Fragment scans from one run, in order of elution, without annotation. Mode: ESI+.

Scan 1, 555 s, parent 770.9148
strong (>30%): 226.9510 362.9258 430.9126
medium (5-30%): 401.9444 481.7980 498.9139 633.4893 634.8727 767.4370 767.5552 768.5388 768.5735 768.8532 768.9964

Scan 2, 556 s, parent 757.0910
strong (>30%): 142.9459 226.9487 473.3048 727.5120 753.5767 754.5524 754.5907 755.5205
medium (5-30%): 362.9135 430.9139 711.3929 723.5266 753.6705 755.0200

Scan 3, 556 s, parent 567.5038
strong (>30%): 158.9644 226.9527
medium (5-30%): 90.9847 218.1122 226.9877 227.9474 265.9656 310.3038 376.1199 499.3644 564.4736 565.3740 565.4831 565.9037

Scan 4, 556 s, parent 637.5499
strong (>30%): 158.9652 226.9545 265.9592 362.9248 635.5070
medium (5-30%): 212.1304 215.0657 233.1164 295.1575 471.4315 481.3620 509.8107 528.3264 608.4010

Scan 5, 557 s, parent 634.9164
strong (>30%): 158.9641 226.9531 362.9268
medium (5-30%): 54.0071 127.8265 164.9273 265.9615 293.9937 430.9110 498.9318 589.7553 590.0547 631.4714 632.4763

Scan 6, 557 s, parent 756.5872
strong (>30%): 226.9566 265.9662 317.6823 365.1343 447.2597 605.9141 665.4534 701.7948 727.5081 739.0350 753.2791 754.0112 754.5150 754.5745

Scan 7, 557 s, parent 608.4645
strong (>30%): 81.9456 129.9861 160.9699 226.9594 268.9684 327.2053 557.4441 589.3872 589.7335 590.0787 604.9087 605.3783 605.4583 606.4378

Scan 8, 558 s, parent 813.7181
strong (>30%): 226.9528 265.9695 811.5773 811.6951
medium (5-30%): 158.9654 269.9633 362.9286 387.2657 401.9434 771.5339 781.5691 809.6620 810.0670 811.0421

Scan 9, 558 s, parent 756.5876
strong (>30%): 184.0669 226.9544 265.9594 469.9231 678.4631 719.4894 727.2639 730.8721 739.2736 753.0649 753.4609 753.5825 754.5367 755.0517

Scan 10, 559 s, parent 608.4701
strong (>30%): 126.1099 129.9870 158.9652 198.0049 200.9576 265.9526 267.9768 325.3156 568.9724 589.7351 590.0795 598.2358 605.4728 606.4563

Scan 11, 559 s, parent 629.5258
strong (>30%): 317.1733 318.1735
medium (5-30%): 73.8775 158.9631 226.9508 229.2038 231.1920 288.9044 319.2173 347.2218 367.1339 420.9038 508.8989 626.4498

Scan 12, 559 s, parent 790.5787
strong (>30%): 756.5258 757.0333 757.5356
medium (5-30%): 226.9513 349.0800 362.9228 726.5133 728.2134 758.0398 762.7578 787.5617 788.5698 788.8813 790.5815

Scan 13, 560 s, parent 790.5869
strong (>30%): 756.5286 757.0264 757.5358
medium (5-30%): 226.9525 362.9205 369.8481 498.9046 755.5032 756.0076 758.0302 786.5331 787.5690 788.0497 790.5767

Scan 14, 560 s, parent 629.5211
strong (>30%): 317.1741
medium (5-30%): 157.9815 253.3194 272.1566 293.9933 318.1792 345.2010 347.2173 348.2201 400.2670 428.7158 625.4500 626.4155 627.4131

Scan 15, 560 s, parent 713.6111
strong (>30%): 62.0349 197.9798 226.9438 265.9733 350.1845 401.2393 431.2808 693.7875 709.5614 710.5784 710.9971 711.4611 711.5786 711.8447

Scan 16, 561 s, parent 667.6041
strong (>30%): 45.0735 158.9639 226.9502 239.1246 283.2650 311.2898 385.2221 430.9115 623.0999 647.7816 665.4609 665.4716 665.5188 665.9678

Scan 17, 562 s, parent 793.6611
strong (>30%): 756.5261 757.0280 757.5295
medium (5-30%): 226.9497 265.9622 365.1360 724.5128 758.0326 758.5061 758.5430 759.5443 790.0458 790.5412 791.5975

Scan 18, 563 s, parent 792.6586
strong (>30%): 756.5295 757.0276 757.5321
medium (5-30%): 129.9883 226.9451 335.2166 682.4923 756.0336 756.4219 758.0314 777.9464 789.5723 790.0297 790.5771

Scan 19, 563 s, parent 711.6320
strong (>30%): 129.9869 197.9728 257.1279 265.9615 401.2343 417.2254 429.2728 431.2879 640.5074 680.5040 707.4979 707.5769 708.4871 709.5403

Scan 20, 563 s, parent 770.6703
strong (>30%): 226.9506 262.2536 294.9344 362.9268 365.1344 485.2863 498.9001 572.5277
medium (5-30%): 158.9666 265.9591 430.9088 566.8795 753.6133 768.5888

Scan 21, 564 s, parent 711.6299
strong (>30%): 167.1022 203.0651 235.1454 304.9946 312.7003 345.2127 399.2289 401.2310 429.2629 550.0542 573.8824 629.9083 708.5009 709.5394

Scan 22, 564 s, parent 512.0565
strong (>30%): 158.9625 175.0371 214.1447 226.9572 243.1405 247.2351 265.9601 404.0950 442.7451 449.1533 509.2575 509.2951 510.2692 510.5069

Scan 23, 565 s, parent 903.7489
strong (>30%): 158.9621 226.9518 362.9323 566.8737 616.4282 872.6033 873.1114 873.6110 900.6774 901.6470 901.7020
medium (5-30%): 437.2683 792.6025 871.6065

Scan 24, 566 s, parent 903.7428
strong (>30%): 129.9869 158.9628 226.9518 430.9123 872.6172 873.1204 901.6353
medium (5-30%): 183.1050 265.9611 362.9345 735.4597 901.5637 901.6859 902.1489

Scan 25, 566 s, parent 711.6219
strong (>30%): 129.9882 158.9720 175.9513 232.9157 265.9508 365.1379 366.1249 401.2325 429.2578 648.2573 675.4777 686.8071 696.2198 709.5560

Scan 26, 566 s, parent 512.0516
strong (>30%): 116.0917 193.0859 205.0850 226.0775 226.9572 242.0164 243.9538 309.9917 387.2026 441.0942 453.2509 453.7718 475.3767 509.4464

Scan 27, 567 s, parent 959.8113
strong (>30%): 158.9626 226.9519 265.9689 330.1713 387.2253 611.3945 661.3871 828.0527 835.0831 873.1176 955.6956 955.7542 957.6871 957.7083

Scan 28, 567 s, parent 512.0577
strong (>30%): 154.0789 158.9615 164.9293 167.0660 184.9849 197.9793 221.9282 241.0362 243.9457 257.2076 266.9615 273.1837 373.1626 379.9269

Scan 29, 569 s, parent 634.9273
strong (>30%): 158.9635 226.9515
medium (5-30%): 129.9849 158.8878 228.9647 233.0830 362.9285 363.9257 436.2968 579.4326 589.7408 609.4365 631.4642 633.4228

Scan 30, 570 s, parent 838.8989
strong (>30%): 226.9516 362.9249 430.9165 566.8876
medium (5-30%): 158.9637 265.9623 294.9347 634.8760 702.8686 756.5277 757.0294 835.0402 835.5435 835.5844

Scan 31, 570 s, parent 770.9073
strong (>30%): 158.9646 226.9511
medium (5-30%): 147.9461 181.1649 262.2556 294.9425 329.2482 345.6893 362.9283 430.9109 702.5474 745.5095 767.5974 768.5544

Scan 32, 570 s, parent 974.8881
strong (>30%): 226.9524 362.9226 430.9137 566.8875 634.8729 702.8664
medium (5-30%): 129.9894 294.9413 469.9246 498.9075 703.8786 770.8607 838.8470 970.7493

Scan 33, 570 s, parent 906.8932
strong (>30%): 226.9515 430.9160 498.9057 566.8942 873.1083
medium (5-30%): 227.9595 228.9574 362.9249 363.9303 634.8797 770.8729 872.6096 904.6544 904.6957

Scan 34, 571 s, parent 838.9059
strong (>30%): 158.9639 226.9508 362.9262 430.9115
medium (5-30%): 159.9673 160.9673 186.9624 287.1464 294.9395 437.2648 705.3801 718.5068 836.0540 836.5759

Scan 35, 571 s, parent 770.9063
strong (>30%): 226.9510 430.9132
medium (5-30%): 158.9652 228.9542 262.2537 265.9583 294.9491 362.9287 432.9189 498.9084 566.8857 567.8872 752.6112 768.5264

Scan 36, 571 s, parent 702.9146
strong (>30%): 226.9509 362.9245 430.9159
medium (5-30%): 114.1310 158.9637 195.9844 228.9632 265.9672 294.9416 431.9063 432.9344 498.9012 547.1022 699.5098

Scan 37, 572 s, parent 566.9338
strong (>30%): 158.9641 226.9516
medium (5-30%): 81.1071 90.9790 159.9659 217.1938 226.9846 227.1014 230.9293 282.2801 310.3132 315.3154 565.1351 565.3998

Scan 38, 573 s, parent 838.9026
strong (>30%): 226.9512 362.9263 430.9135 498.9016 566.8871
medium (5-30%): 158.9662 294.9385 363.9313 431.9130 469.9235 634.8671 702.8619 770.8452 771.5393

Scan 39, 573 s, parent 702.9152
strong (>30%): 158.9636 226.9511
medium (5-30%): 240.7901 294.9380 333.1420 362.9279 365.1335 377.2815 381.9852 430.9196 537.0372 638.1111 694.2438 700.5718

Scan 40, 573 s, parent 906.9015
strong (>30%): 158.9658 226.9516 430.9154
medium (5-30%): 80.9013 90.9771 161.1365 225.0206 227.9525 294.9327 362.9220 498.8900 873.1124 903.6630 904.6340

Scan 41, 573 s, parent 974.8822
strong (>30%): 226.9522 362.9259
medium (5-30%): 158.9649 159.9749 266.0340 292.3320 352.8882 430.9159 498.9040 566.8939 579.3366 702.8716 971.6180 971.7311

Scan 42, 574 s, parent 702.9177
strong (>30%): 158.9643 226.9508
medium (5-30%): 90.9762 227.9558 265.9472 287.0014 294.9387 300.9073 362.9300 365.1343 401.2329 430.9134 592.8517 658.3976

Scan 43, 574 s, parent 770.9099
strong (>30%): 158.9628 226.9514
medium (5-30%): 113.1157 158.8951 163.8945 226.9833 227.9497 250.2524 262.2454 263.2538 362.9255 430.9106 498.8939 529.3639

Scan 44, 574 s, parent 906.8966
strong (>30%): 226.9504 362.9257 430.9114 498.9024 634.8767
medium (5-30%): 362.3602 431.9188 566.8851 702.8549 770.8418 770.8494 872.6030 873.1016 902.6682

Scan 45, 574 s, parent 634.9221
strong (>30%): 158.9643 226.9514
medium (5-30%): 90.9790 158.9943 225.1099 227.9563 235.2127 243.1284 270.2572 354.2823 362.9237 430.9105 474.7918 631.4572

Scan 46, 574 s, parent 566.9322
strong (>30%): 158.9635 226.9534
medium (5-30%): 56.0858 112.1028 155.9662 162.9387 182.2369 216.9242 227.9569 230.9352 362.9263 430.9091 565.1469 565.3959

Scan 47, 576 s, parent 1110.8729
strong (>30%): 226.9522
medium (5-30%): 158.9629 227.9525 294.9375 343.1679 362.9287 430.9159 498.8981 566.8860 634.8713 702.8523 703.8637 770.8471 838.8509

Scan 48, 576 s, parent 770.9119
strong (>30%): 158.9636 226.9513
medium (5-30%): 90.9758 227.9566 294.9404 362.9264 430.9167 566.8849
weak (<5%): 69.0535 96.0262 175.9621 337.1575 363.9297 672.5153

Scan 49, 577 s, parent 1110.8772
strong (>30%): 226.9517 430.9160 498.9073 566.8972 702.8643 770.8467 838.8417 974.8192
medium (5-30%): 158.9635 362.9232 634.8862 703.8555 906.8140 1042.7959

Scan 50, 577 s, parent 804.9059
strong (>30%): 226.9512 362.9282 430.9111
medium (5-30%): 158.9631 164.9248 286.9949 294.9400 432.9222 498.9058 566.8879 567.9041 634.8751 702.8610 770.8456

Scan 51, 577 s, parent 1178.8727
strong (>30%): 226.9514 362.9269 430.9112 498.9060 566.8886 634.8708 770.8622 838.8245 906.8340
medium (5-30%): 158.9692 974.8107 1042.7968 1076.7834 1110.7856

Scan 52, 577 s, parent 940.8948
strong (>30%): 226.9524 362.9254 430.9145
medium (5-30%): 158.9634 294.9375 498.9027 566.8898 634.8740 694.8310 702.8624 770.8438 804.8582 838.8433 906.8138

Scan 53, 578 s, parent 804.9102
strong (>30%): 226.9530 362.9280 430.9124
medium (5-30%): 158.9648 227.9581 294.9419 430.9801 431.9153 498.9075 500.9058 566.8936 634.8766 702.8711 770.8512

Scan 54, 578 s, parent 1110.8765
strong (>30%): 226.9521 362.9273 430.9141 498.8996 566.8884 702.8668 838.8328
medium (5-30%): 158.9630 634.8779 703.8730 770.8518 839.8484 906.8232 974.8100

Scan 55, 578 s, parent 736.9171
strong (>30%): 226.9523 362.9267 430.9143
medium (5-30%): 158.9659 227.9521 294.9391 392.2515 498.8985 566.8840 566.9569 634.8752 702.8622
weak (<5%): 48.0584 279.1194

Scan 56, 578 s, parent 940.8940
strong (>30%): 158.9658 226.9518 294.9389 362.9243 430.9127 498.8992 566.8872
medium (5-30%): 227.9569 567.8828 634.8726 702.8683 770.8508 806.4929 838.8326

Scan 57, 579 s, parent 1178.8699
strong (>30%): 226.9512 362.9258 430.9124 634.8729 770.8583 838.8441 906.8245 1042.8066
medium (5-30%): 158.9637 294.9456 498.9018 704.8721 839.8459 1110.7905

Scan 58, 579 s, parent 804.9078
strong (>30%): 158.9628 226.9508 362.9267 430.9140
medium (5-30%): 90.9736 265.9660 294.9417 364.9317 498.9036 566.8887 634.8726 702.8512 702.8664 770.8436

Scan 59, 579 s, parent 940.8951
strong (>30%): 158.9645 226.9508 430.9164 566.8862 702.8590
medium (5-30%): 226.9857 294.9304 339.8972 362.9271 498.9014 634.8813 770.8563 838.8430 906.8251

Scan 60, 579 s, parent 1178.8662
strong (>30%): 226.9499 362.9272 430.9177
medium (5-30%): 158.9670 270.2144 444.2192 498.9039 566.8994 596.4954 634.8747 702.8675 770.8508 838.8401 867.4635

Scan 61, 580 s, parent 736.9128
strong (>30%): 226.9510 362.9238 430.9103
medium (5-30%): 158.9642 158.9877 226.9877 431.9181 498.8958 566.9006 567.8768 600.4163 634.8828 702.8752 734.2974

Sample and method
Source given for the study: LapTop
Mass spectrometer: maXis
Study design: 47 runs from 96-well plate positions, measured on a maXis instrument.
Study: LapTop v2
